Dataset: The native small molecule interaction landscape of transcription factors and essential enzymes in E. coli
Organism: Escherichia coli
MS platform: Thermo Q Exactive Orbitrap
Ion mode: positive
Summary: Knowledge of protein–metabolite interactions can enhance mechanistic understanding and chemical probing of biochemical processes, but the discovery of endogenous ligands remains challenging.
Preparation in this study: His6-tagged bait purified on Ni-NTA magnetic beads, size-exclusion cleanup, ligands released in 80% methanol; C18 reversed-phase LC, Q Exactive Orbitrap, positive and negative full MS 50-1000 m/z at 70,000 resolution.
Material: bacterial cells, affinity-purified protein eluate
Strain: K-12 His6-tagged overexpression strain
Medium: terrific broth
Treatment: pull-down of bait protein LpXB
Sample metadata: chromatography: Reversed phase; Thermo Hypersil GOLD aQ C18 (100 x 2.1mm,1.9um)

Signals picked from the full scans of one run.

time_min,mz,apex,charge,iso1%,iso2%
1.08,492.850,4.5e5,-,-,-
1.08,1140.684,4.5e5,-,-,-
1.08,193.952,4.3e5,-,-,-
1.08,118.157,4.3e5,-,-,-
1.08,1060.646,4.0e5,-,-,-
1.08,994.700,3.9e5,-,-,-
1.08,638.833,3.7e5,-,-,-
1.08,793.924,3.6e5,-,-,-
1.08,1432.647,3.6e5,-,-,-
1.08,700.833,3.3e5,-,-,-
1.08,1038.665,3.2e5,-,-,-
1.08,400.902,3.1e5,-,-,-
1.08,866.760,3.0e5,-,-,-
1.08,784.814,2.8e5,-,-,-
1.08,722.815,2.7e5,-,-,-
1.08,235.332,2.6e5,-,-,-
1.08,1169.870,2.4e5,-,-,-
1.08,1330.630,2.3e5,-,-,-
1.08,1312.593,2.3e5,-,-,-
1.08,181.131,2.1e5,-,-,-
1.08,1166.609,2.0e5,-,-,-
1.08,316.906,1.7e5,-,-,-
1.08,678.851,1.5e5,-,-,-
1.10,314.902,5.9e6,-,-,-
1.10,592.827,4.8e6,1,9,-
1.10,658.772,4.6e6,1,8,5
1.10,614.809,4.3e6,1,8,5
1.10,764.736,2.1e6,-,-,-
1.10,610.864,1.9e6,1,8,-
1.10,212.935,1.6e6,-,-,-
1.10,358.917,1.2e6,-,-,-
1.10,1242.702,1.1e6,1,21,-
1.10,976.663,9.9e5,-,-,-
1.10,950.738,8.8e5,-,-,-
1.10,476.007,8.4e5,-,-,-
1.10,526.830,6.7e5,-,-,-
1.10,386.886,6.6e5,-,-,-
1.10,398.884,6.3e5,-,-,-
1.10,665.979,5.5e5,-,-,-
1.10,1348.666,5.5e5,-,-,-
1.10,576.832,5.0e5,-,-,-
1.10,946.792,4.5e5,-,-,-
1.10,1122.618,4.4e5,-,-,-
1.10,1370.647,4.0e5,-,-,-
1.10,1078.683,4.0e5,-,-,-
1.10,822.740,3.6e5,-,-,-
1.10,1188.592,3.6e5,-,-,-
1.10,1388.685,3.5e5,-,-,-
1.10,1294.556,2.8e5,-,-,-
1.10,660.815,2.7e5,-,-,-
1.10,510.887,2.6e5,-,-,-
1.10,164.143,2.5e5,-,-,-
1.10,1392.629,2.0e5,-,-,-
1.10,392.050,1.7e5,-,-,-
1.10,1334.553,1.7e5,-,-,-
1.10,1253.853,1.6e5,-,-,-
1.10,1191.851,1.5e5,-,-,-
1.10,370.892,1.4e5,-,-,-
1.10,433.020,1.4e5,-,-,-
1.12,124.109,4.7e6,1,8,-
1.12,541.978,8.8e5,1,18,-
1.12,709.942,3.5e5,-,-,-
1.12,128.914,3.0e5,-,-,-
1.12,382.889,2.6e5,-,-,-
1.12,464.856,2.3e5,-,-,-
1.14,187.113,3.2e5,-,-,-
1.14,295.237,1.2e5,-,-,-
1.14,522.813,1.2e5,-,-,-
1.16,116.143,1.1e6,-,-,-
1.16,564.963,1.8e5,-,-,-
1.16,498.992,1.7e5,-,-,-
1.16,242.283,1.2e5,-,-,-
1.18,158.153,1.8e5,-,-,-
1.18,170.177,1.7e5,-,-,-
1.18,265.363,1.3e5,-,-,-
1.18,304.026,1.1e5,-,-,-
1.20,186.109,3.4e6,-,-,-
1.20,144.138,1.2e5,-,-,-
1.20,775.888,1.1e5,-,-,-
1.22,178.158,2.6e5,-,-,-
1.22,199.216,2.4e5,-,-,-
1.28,265.131,1.2e5,-,-,-
1.30,330.845,1.7e5,-,-,-
1.31,183.185,5.6e5,-,-,-
1.31,184.888,3.7e5,-,-,-
1.33,290.852,2.7e5,-,-,-
1.33,396.816,1.2e5,-,-,-
1.37,238.245,1.2e5,-,-,-
1.39,118.088,2.9e5,-,-,-
1.39,224.881,2.6e5,-,-,-
1.39,265.133,1.1e5,-,-,-
1.41,222.086,1.1e5,-,-,-
1.48,181.100,2.4e5,-,-,-
1.50,403.176,1.9e5,-,-,-
1.52,297.211,2.9e5,1,22,-
1.52,469.147,1.5e5,-,-,-
1.54,363.183,1.2e5,-,-,-
1.56,257.219,9.6e5,1,13,-
1.62,118.157,3.1e5,-,-,-
1.62,265.363,1.5e5,-,-,-
1.77,118.158,1.7e5,-,-,-
1.79,136.112,5.3e5,-,-,-
2.00,118.157,1.6e5,-,-,-
2.03,250.891,3.6e5,-,-,-
2.03,356.854,1.2e5,-,-,-
2.05,146.925,1.1e5,-,-,-
2.07,144.927,1.3e6,-,-,-
2.13,203.247,3.6e5,-,-,-
2.13,290.883,2.9e5,-,-,-
2.13,184.919,2.6e5,-,-,-
2.35,118.156,1.4e5,-,-,-
2.41,203.242,1.1e5,-,-,-
2.52,362.194,1.5e5,-,-,-
2.52,265.132,1.4e5,-,-,-
2.58,302.100,3.1e5,-,-,-
2.58,304.096,1.3e5,-,-,-
2.62,709.150,1.3e5,-,-,-
2.62,323.163,1.1e5,-,-,-
2.67,265.248,1.5e8,1,14,1
2.69,218.082,2.6e5,-,-,-
2.69,492.403,2.1e5,-,-,-
2.71,177.055,2.0e5,-,-,-
2.73,156.078,1.6e5,-,-,-
2.77,321.167,2.9e5,-,-,-
2.86,118.089,1.5e5,-,-,-
2.86,157.988,1.3e5,-,-,-
2.92,118.088,1.7e5,-,-,-
2.97,203.242,1.1e5,-,-,-
3.18,124.109,5.4e5,-,-,-
3.18,265.362,1.5e5,-,-,-
3.20,118.157,1.8e5,-,-,-
3.37,156.990,1.1e5,-,-,-
3.48,118.157,1.8e5,-,-,-
3.50,265.366,1.3e5,-,-,-
3.52,170.177,1.1e5,-,-,-
3.54,150.127,2.9e5,-,-,-
3.65,118.089,1.8e5,-,-,-
3.65,265.134,1.5e5,-,-,-
3.76,203.243,1.1e5,-,-,-
3.78,118.156,2.2e5,-,-,-
3.88,199.216,2.7e5,-,-,-
3.88,235.334,1.1e5,-,-,-
4.01,203.243,1.1e5,-,-,-
4.03,235.141,1.2e5,-,-,-
4.18,118.088,2.3e5,-,-,-
4.20,265.359,1.2e5,-,-,-
4.33,118.156,2.4e5,-,-,-
4.33,265.364,1.4e5,-,-,-
4.33,235.333,1.3e5,-,-,-
4.46,389.282,1.3e5,-,-,-
4.52,363.183,3.0e5,-,-,-
4.55,118.087,1.7e5,-,-,-
4.57,118.157,2.4e5,-,-,-
4.59,178.158,2.0e5,-,-,-
4.65,469.147,1.5e5,-,-,-
4.72,369.313,1.8e5,-,-,-
4.72,164.143,1.3e5,-,-,-
4.74,118.088,2.3e5,-,-,-
4.74,265.135,1.5e5,-,-,-
4.74,235.143,1.2e5,-,-,-
4.86,235.140,1.2e5,-,-,-
4.97,265.131,1.3e5,-,-,-
5.06,403.176,3.0e5,-,-,-
5.06,480.298,1.1e5,-,-,-
5.08,118.088,2.4e5,-,-,-
5.14,265.136,1.1e5,-,-,-
5.23,235.139,1.4e5,-,-,-
5.25,183.149,1.1e5,-,-,-
5.35,397.136,1.1e5,-,-,-
5.40,118.156,2.6e5,-,-,-
5.40,203.242,1.2e5,-,-,-
5.42,265.361,1.4e5,-,-,-
5.52,353.207,1.6e5,-,-,-
5.55,118.089,2.9e5,-,-,-
5.57,383.329,1.6e5,-,-,-
5.61,116.143,6.3e6,1,9,-
5.61,265.361,1.3e5,-,-,-
5.65,279.263,1.5e5,-,-,-
5.71,118.088,2.9e5,-,-,-
5.76,178.158,3.4e5,-,-,-
5.76,186.109,2.0e5,-,-,-
5.76,146.153,1.5e5,-,-,-
5.78,180.096,4.8e5,-,-,-
5.78,480.298,1.1e5,-,-,-
5.80,124.109,2.6e5,-,-,-
5.80,403.176,2.2e5,-,-,-
5.82,265.365,1.3e5,-,-,-
5.84,363.183,2.5e5,-,-,-
5.88,128.953,6.8e5,-,-,-
5.88,246.068,2.4e5,-,-,-
5.88,286.060,2.1e5,-,-,-
5.88,469.147,1.1e5,-,-,-
5.91,297.211,6.5e5,1,15,-
5.91,536.233,1.2e5,-,-,-
6.03,265.360,1.4e5,-,-,-
6.05,118.156,3.2e5,-,-,-
6.05,235.331,2.0e5,-,-,-
6.05,287.232,1.3e5,-,-,-
6.08,164.127,2.2e5,-,-,-
6.14,118.088,2.8e5,-,-,-
6.20,386.373,1.3e5,-,-,-
6.29,397.345,1.6e5,-,-,-
6.33,118.156,3.4e5,-,-,-
6.33,155.154,1.5e5,-,-,-
6.33,265.364,1.3e5,-,-,-
6.37,203.247,2.9e5,1,18,-
6.39,209.201,1.1e5,-,-,-
6.43,268.256,1.8e5,-,-,-
6.43,265.135,1.4e5,-,-,-
6.45,238.245,1.1e5,-,-,-
6.48,235.331,1.6e5,-,-,-
6.60,118.088,3.8e5,-,-,-
6.60,265.131,1.2e5,-,-,-
6.64,425.376,6.5e5,-,-,-
6.64,118.156,4.5e5,-,-,-
6.64,203.242,1.1e5,-,-,-
6.66,265.362,1.4e5,-,-,-
6.68,458.338,4.9e5,-,-,-
6.68,474.333,1.7e5,-,-,-
6.70,490.327,1.6e5,-,-,-
6.70,265.136,1.1e5,-,-,-
6.75,364.148,3.2e5,-,-,-
6.77,425.376,3.3e6,1,28,-
6.77,441.371,7.6e5,-,-,-
6.79,363.147,1.9e5,-,-,-
6.81,321.183,1.9e6,-,-,-
6.81,235.143,2.4e5,-,-,-
6.83,534.354,4.1e5,-,-,-
6.83,369.150,2.8e5,-,-,-
6.85,550.268,1.8e5,-,-,-
6.85,651.387,1.2e5,-,-,-
6.89,116.143,2.6e6,1,10,-
6.91,594.375,2.1e5,-,-,-
6.93,578.380,7.6e5,1,30,-
6.97,622.406,4.3e5,1,39,-
6.97,638.401,1.2e5,-,-,-
6.99,366.149,2.4e5,-,-,-
7.01,118.088,6.4e5,-,-,-
7.01,235.139,4.2e5,-,-,-
7.01,361.149,2.8e5,-,-,-
7.03,666.432,3.3e5,1,69,-
7.05,365.147,2.9e5,-,-,-
7.05,319.190,2.6e5,-,-,-
7.05,710.459,2.5e5,-,-,-
7.05,363.131,1.2e5,-,-,-
7.05,293.242,1.1e5,-,-,-
7.08,367.148,5.4e5,1,18,-
7.10,1067.352,1.4e5,-,-,-
7.12,322.185,3.3e5,-,-,-
7.12,105.138,1.1e5,-,-,-
7.12,798.509,1.1e5,-,-,-
7.14,842.535,1.1e5,-,-,-
7.16,343.294,1.3e6,-,-,-
7.16,460.409,9.1e5,-,-,-
7.16,118.156,6.7e5,-,-,-
7.16,258.223,5.8e5,-,-,-
7.16,444.414,4.8e5,-,-,-
7.16,235.333,3.9e5,-,-,-
7.16,365.276,1.8e5,-,-,-
7.18,877.775,1.2e5,-,-,-
7.26,501.407,7.0e6,1,32,9
7.26,517.402,1.7e6,1,36,-
7.26,533.397,8.5e5,1,39,-
7.26,390.264,4.8e5,-,-,-
7.26,468.331,1.8e5,-,-,-
7.26,123.091,1.5e5,-,-,-
7.26,152.070,1.1e5,-,-,-
7.28,469.403,1.9e8,1,27,3
7.28,485.397,4.5e7,1,27,3
7.28,501.392,1.6e7,1,27,4
7.28,574.263,6.4e5,-,-,-
7.28,523.374,5.3e5,1,32,-
7.28,441.370,2.9e5,-,-,-
7.28,504.389,2.8e5,-,-,-
7.28,789.527,2.5e5,1,46,-
7.28,406.259,1.7e5,-,-,-
7.28,475.614,1.5e5,-,-,-
7.28,186.110,1.1e5,-,-,-
7.30,319.167,2.7e5,-,-,-
7.30,710.459,2.5e5,-,-,-
7.30,292.180,1.7e5,-,-,-
7.32,118.088,7.9e5,-,-,-
7.32,666.433,2.4e5,-,-,-
7.32,118.152,1.2e5,-,-,-
7.34,488.299,3.4e6,1,33,6
7.34,525.428,2.8e6,1,33,-
7.34,409.161,2.0e6,-,-,-
7.34,526.276,1.2e6,1,29,-
7.34,460.268,7.7e5,-,-,-
7.34,504.294,7.2e5,-,-,-
7.34,754.484,2.5e5,-,-,-
7.34,118.259,1.2e5,-,-,-
7.36,600.446,2.9e5,-,-,-
7.36,798.510,2.0e5,-,-,-
7.36,842.536,1.8e5,-,-,-
7.36,192.174,1.6e5,-,-,-
7.36,365.132,1.6e5,-,-,-
7.36,886.563,1.4e5,-,-,-
7.38,515.423,1.6e7,1,32,4
7.38,531.418,3.8e6,1,34,-
7.38,547.412,2.3e6,1,22,-
7.38,553.396,1.3e6,1,39,-
7.38,569.392,7.9e5,1,29,-
7.38,644.471,3.6e5,-,-,-
7.40,283.173,2.6e5,-,-,-
7.42,483.418,3.5e5,-,-,-
7.42,688.497,2.0e5,-,-,-
7.42,290.268,1.1e5,-,-,-
7.44,513.428,7.7e5,-,-,-
7.44,297.211,2.0e5,-,-,-
7.44,105.138,1.3e5,-,-,-
7.48,238.245,2.5e5,-,-,-
7.50,118.089,5.8e5,-,-,-
7.50,541.438,2.6e5,-,-,-
7.50,516.315,1.5e5,-,-,-
7.50,131.154,1.3e5,-,-,-
7.52,477.379,2.4e6,1,27,-
7.52,583.409,7.0e5,-,-,-
7.52,493.373,5.2e5,-,-,-
7.52,186.109,1.1e5,-,-,-
7.54,529.439,6.9e7,1,34,5
7.54,561.428,9.9e6,1,32,5
7.54,532.437,9.6e5,1,20,-
7.54,450.300,2.6e5,-,-,-
7.54,238.246,2.0e5,-,-,-
7.54,155.154,1.6e5,-,-,-
7.56,545.433,1.7e7,1,37,5
7.56,488.312,2.0e6,-,-,-
7.56,548.433,2.3e5,-,-,-
7.56,293.242,1.3e5,-,-,-
7.58,497.433,2.8e6,1,30,-
7.58,513.428,7.4e5,1,36,-
7.58,488.441,4.5e5,-,-,-
7.58,567.413,2.2e5,-,-,-
7.58,564.429,1.2e5,-,-,-
7.60,516.331,6.9e6,1,37,7
7.60,532.325,1.6e6,1,33,-
7.60,554.307,8.0e5,-,-,-
7.60,993.228,7.6e5,-,-,-
7.60,437.192,5.5e5,-,-,-
7.60,488.298,4.9e5,-,-,-
7.60,118.149,1.3e5,-,-,-
7.60,203.242,1.2e5,-,-,-
7.62,363.147,1.2e5,-,-,-
7.64,555.412,1.3e6,1,36,-
7.64,689.533,1.1e6,1,30,-
7.64,571.407,7.2e5,1,41,-
7.66,733.559,8.0e5,1,40,-
7.66,777.584,5.6e5,-,-,-
7.68,543.454,1.5e7,1,35,4
7.68,559.449,4.2e6,1,34,-
7.68,575.444,2.7e6,1,44,-
7.68,821.611,4.1e5,-,-,-
7.70,581.427,2.1e6,1,25,-
7.70,597.423,1.3e6,1,34,-
7.70,235.334,4.7e5,-,-,-
7.70,255.219,1.2e5,-,-,-
7.70,121.130,1.1e5,-,-,-
7.74,118.156,9.0e5,-,-,-
7.74,511.449,3.4e5,-,-,-
7.74,329.246,1.3e5,-,-,-
7.76,541.459,3.7e6,1,30,-
7.76,557.454,9.0e5,-,-,-
7.76,573.449,7.2e5,-,-,-
7.76,141.102,1.4e5,-,-,-
7.76,234.085,1.4e5,-,-,-
7.78,118.089,8.9e5,-,-,-
7.80,242.283,9.1e6,1,18,2
7.80,118.087,6.3e5,-,-,-
7.80,235.139,3.2e5,-,-,-
7.80,141.107,2.1e5,-,-,-
7.80,118.020,1.4e5,-,-,-
7.80,123.091,1.3e5,-,-,-
7.80,503.400,1.2e5,-,-,-
7.81,257.219,4.1e6,-,-,-
7.81,677.536,1.6e6,-,-,-
7.81,693.531,7.9e5,-,-,-
7.81,292.274,1.5e5,-,-,-
7.83,585.485,2.4e6,1,39,-
7.83,709.526,7.3e5,1,49,-
7.83,557.471,1.5e5,-,-,-
7.85,601.480,5.3e5,-,-,-
7.87,525.465,9.1e5,1,27,-
7.89,629.512,8.5e5,-,-,-
7.93,673.538,7.7e5,-,-,-
8.04,117.986,1.5e5,-,-,-
8.12,642.399,5.8e5,-,-,-
8.12,658.393,1.1e5,-,-,-
8.20,118.156,9.7e5,-,-,-
8.22,238.245,3.4e5,-,-,-
8.22,182.190,2.9e5,-,-,-
8.22,625.553,2.2e5,-,-,-
8.22,353.207,1.6e5,-,-,-
8.23,242.283,5.8e7,1,18,2
8.23,279.264,3.9e5,-,-,-
8.23,656.529,3.8e5,-,-,-
8.25,628.498,2.9e5,-,-,-
8.25,152.070,2.7e5,-,-,-
8.27,547.413,8.9e5,-,-,-
8.27,568.477,7.4e5,-,-,-
